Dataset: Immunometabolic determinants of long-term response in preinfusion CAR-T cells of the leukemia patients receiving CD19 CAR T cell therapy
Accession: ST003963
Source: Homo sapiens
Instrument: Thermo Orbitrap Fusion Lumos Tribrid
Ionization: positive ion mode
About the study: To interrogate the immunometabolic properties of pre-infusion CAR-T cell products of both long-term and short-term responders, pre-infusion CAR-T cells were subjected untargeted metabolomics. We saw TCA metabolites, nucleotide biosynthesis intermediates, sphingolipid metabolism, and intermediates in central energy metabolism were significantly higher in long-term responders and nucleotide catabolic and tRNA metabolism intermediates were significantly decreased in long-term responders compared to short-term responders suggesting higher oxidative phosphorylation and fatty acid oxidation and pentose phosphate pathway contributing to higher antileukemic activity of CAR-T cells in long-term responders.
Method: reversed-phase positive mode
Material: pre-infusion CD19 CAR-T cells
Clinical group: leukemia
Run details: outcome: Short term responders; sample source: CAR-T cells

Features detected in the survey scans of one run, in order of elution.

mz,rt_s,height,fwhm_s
113.0345,131,8.2e5,5
129.0658,131,5.9e5,17
371.1369,133,1.6e5,8
137.1324,134,1.2e6,5
113.0596,134,4.3e5,150
268.1041,134,2.1e5,23
132.0655,135,4.7e5,127
129.0545,135,1.7e5,5
224.0682,136,3.5e5,26
185.0922,136,3.5e5,191
135.9453,136,1.1e6,3
140.0704,136,1.6e5,11
431.0861,136,1.6e5,24
113.0344,137,8.8e5,3
116.9661,137,7.2e5,7
135.9453,139,1.1e6,3
129.0544,139,2.1e5,5
121.0648,139,2.0e5,148
125.0363,140,5.8e5,10
102.9702,140,4.0e5,33
153.1274,140,1.2e6,184
118.9426,142,1.0e6,10
125.0363,142,5.2e5,5
213.9227,143,2.0e5,25
137.1324,144,1.2e6,8
188.0920,144,2.0e5,7
371.0657,145,1.8e5,8
113.1072,145,7.1e5,115
116.9661,145,6.9e5,8
145.1336,145,2.8e5,153
135.9453,146,1.3e6,10
113.0345,147,8.0e5,11
125.0363,148,4.9e5,7
145.0608,148,1.9e5,69
116.9661,149,7.2e5,4
184.9695,149,1.6e5,19
113.9636,149,6.8e5,13
184.9857,149,2.1e5,40
129.0546,150,2.2e5,100
202.0887,150,1.5e5,9
118.9426,150,1.0e6,5
143.9590,151,1.5e5,99
113.9636,152,7.1e5,2
247.2264,152,1.8e5,71
135.9453,153,1.1e6,5
113.0345,153,9.6e5,5
153.0659,153,3.2e5,154
113.9636,154,6.9e5,19
178.2827,154,3.5e5,4
123.1168,155,3.2e5,24
135.9453,156,1.1e6,12
116.9661,156,6.9e5,15
137.0790,158,1.9e5,21
137.1324,158,1.1e6,5
104.0420,158,7.9e5,2
140.0706,158,1.8e5,21
155.0451,158,1.5e5,78
129.0658,159,5.9e5,36
105.0484,159,1.4e6,3
113.0345,159,1.0e6,9
181.0261,160,5.6e5,6
371.0656,160,2.0e5,78
274.9552,160,2.4e5,10
113.0960,160,2.3e5,112
194.9889,160,2.2e5,9
371.1369,160,1.9e5,36
305.0901,160,1.9e5,9
305.0405,160,1.6e5,12
367.0457,160,1.6e5,9
161.0057,160,1.6e5,11
211.0331,161,2.5e5,10
222.9839,162,1.2e6,10
145.0410,162,6.1e5,9
191.0340,162,3.5e5,10
179.0166,162,7.6e5,11
202.9967,162,6.5e5,10
185.0340,162,4.0e5,10
183.0383,162,3.3e5,9
204.9732,162,2.1e5,10
395.9990,162,2.1e5,10
235.9921,162,1.7e5,9
334.0431,162,1.5e5,8
420.0740,163,9.0e5,7
316.0329,163,8.8e5,9
307.0381,163,8.2e5,9
211.9916,163,3.5e5,8
287.0793,163,3.1e5,9
298.0229,163,2.4e5,7
197.0272,163,2.2e5,11
218.0048,163,1.8e5,10
300.0796,163,1.6e5,23
344.0276,163,1.6e5,9
259.0082,163,1.6e5,11
405.1095,163,6.8e5,9
289.0750,163,6.2e5,9
114.0549,163,6.1e5,21
381.0345,163,3.3e5,9
111.1168,163,2.3e5,181
202.0326,164,4.1e5,9
123.0441,164,3.3e5,23
448.1182,164,2.0e5,65
212.9549,164,1.9e5,10
103.0359,164,8.0e5,8
167.0228,164,7.9e5,9
267.0802,164,6.2e5,9
126.0549,164,5.7e5,58
165.0546,164,4.7e5,17
136.0756,164,4.5e5,17
239.9866,164,4.3e5,10
207.0114,164,4.0e5,11
221.9762,164,3.8e5,10
333.9991,164,1.7e5,8
176.9783,164,1.6e5,9
182.0813,165,1.3e6,16
137.1324,165,1.2e6,3
201.9906,165,6.2e5,10
115.0865,165,5.4e5,57
202.0007,165,3.4e5,10
127.0753,165,3.2e5,39
202.0885,165,1.7e5,8
147.0648,165,1.5e5,15
282.0511,166,5.9e5,127
521.1370,166,3.6e5,135
125.0363,167,6.0e5,13
131.0523,167,4.5e5,12
123.1168,167,3.2e5,16
178.2823,167,2.9e5,5
147.0441,167,1.6e5,22
594.1584,167,1.8e5,22
136.0215,168,1.8e5,188
113.0345,170,1.1e6,6
227.0399,170,2.6e5,129
228.2225,170,3.2e5,75
116.9661,171,7.3e5,5
375.0776,171,3.6e5,142
118.9426,171,1.0e6,11
473.4408,171,4.5e5,107
267.0588,171,1.8e5,19
138.0661,172,1.5e5,21
355.0441,172,1.5e5,4
135.9453,173,1.2e6,8
114.0549,173,5.2e5,6
137.1324,174,1.3e6,8
118.9426,174,1.1e6,4
113.9636,174,6.8e5,4
130.0498,175,6.2e5,2
226.0599,175,1.7e5,3
113.1072,176,6.4e5,9
302.0590,176,1.6e5,2
139.0501,176,4.0e5,11
113.0345,177,7.8e5,8
114.0549,177,5.8e5,45
137.1324,178,1.2e6,6
135.9453,178,1.2e6,3
135.9453,180,1.3e6,7
227.0223,180,1.2e6,135
229.0016,180,6.8e5,133
226.0426,180,3.1e5,87
113.9636,181,7.0e5,10
503.1076,181,4.3e5,185
125.0363,181,5.5e5,19
282.2216,181,1.6e5,44
132.1016,182,4.4e5,3
308.0819,182,3.4e5,7
115.1117,182,2.7e5,100
116.9661,183,8.2e5,11
374.0810,183,5.1e5,134
200.9724,183,4.3e5,137
120.0556,183,1.8e5,182
613.1589,183,6.1e5,8
127.0753,183,3.1e5,10
371.1369,183,1.9e5,29
161.9695,183,1.6e5,12
137.1324,184,1.2e6,6
213.9226,184,2.6e5,67
106.9919,184,2.0e5,74
118.9426,185,1.2e6,10
131.0523,185,4.4e5,32
130.0498,186,7.1e5,25
155.0815,186,5.6e5,197
178.2830,186,3.1e5,5
391.1100,187,1.7e5,5
135.9453,187,1.3e6,8
178.2845,187,4.3e5,5
118.9426,188,1.1e6,17
283.0481,188,4.0e5,127
184.9695,188,1.9e5,69
137.1324,188,1.2e6,5
299.0795,188,1.1e6,133
113.0345,188,8.2e5,6
355.0958,188,1.7e5,8
140.0701,188,1.6e5,3
113.9636,189,6.8e5,10
113.1072,189,6.6e5,13
123.1168,189,3.3e5,21
202.0889,190,1.7e5,10
122.0964,191,5.9e5,47
113.0344,191,7.8e5,3
246.2329,191,6.4e5,131
164.9481,192,2.5e5,77
